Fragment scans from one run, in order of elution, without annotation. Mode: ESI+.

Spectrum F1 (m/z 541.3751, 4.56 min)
270.1847|100
271.1860|18
272.2009|83
273.2043|8

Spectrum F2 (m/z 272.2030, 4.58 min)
159.0687|45
160.0713|5
168.0808|4
172.0766|20
173.0813|5
184.0765|30
185.0829|17
186.0897|5
270.1868|43
272.2031|100

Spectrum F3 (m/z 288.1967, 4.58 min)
159.0689|31
162.0544|11
172.0766|10
175.0630|20
184.0759|14
186.0863|10
188.0698|6
198.0906|16
286.1807|28
288.1967|100

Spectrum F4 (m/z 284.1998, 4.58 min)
159.0675|57
172.0769|33
174.0541|18
175.0632|27
183.0685|20
184.0765|58
185.0819|19
186.0572|39
198.0917|100
284.2016|44

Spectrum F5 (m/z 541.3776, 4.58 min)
270.1855|97
271.1912|19
272.2014|100
273.2054|12

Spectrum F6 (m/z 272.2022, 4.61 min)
159.0695|37
160.0734|5
172.0773|16
173.0817|4
184.0766|14
185.0822|7
186.0901|3
270.1864|19
272.2033|100

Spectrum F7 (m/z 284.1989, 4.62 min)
158.0603|27
159.0683|80
172.0767|47
174.0542|28
175.0643|56
183.0685|27
184.0763|76
186.0571|64
198.0916|100
212.1073|24

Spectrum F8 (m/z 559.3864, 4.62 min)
270.1836|30
272.2018|100
273.2057|8
286.1800|14
288.1962|35
289.1989|8

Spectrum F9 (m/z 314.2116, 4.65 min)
158.0589|13
159.0686|44
160.0725|20
162.0553|21
172.0774|35
175.0634|19
184.0753|18
186.0886|11
198.0909|11
314.2122|100

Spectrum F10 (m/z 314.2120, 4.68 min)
159.0681|70
172.0760|34
173.0783|14
175.0613|20
176.0694|13
184.0754|25
186.0914|13
198.0926|21
296.1988|16
314.2108|100

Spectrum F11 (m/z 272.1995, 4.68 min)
159.0691|20
160.0722|6
172.0767|9
173.0829|4
175.0718|6
184.0768|14
185.0868|4
186.0655|6
270.1848|28
272.1997|100

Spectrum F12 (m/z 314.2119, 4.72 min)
158.0593|27
159.0667|54
160.0710|20
162.0536|13
172.0766|45
175.0621|23
176.0671|17
184.0739|22
198.0914|18
314.2120|100

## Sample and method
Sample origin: Pseudomonas aeruginosa
Mass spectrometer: microTOF LC
Sample: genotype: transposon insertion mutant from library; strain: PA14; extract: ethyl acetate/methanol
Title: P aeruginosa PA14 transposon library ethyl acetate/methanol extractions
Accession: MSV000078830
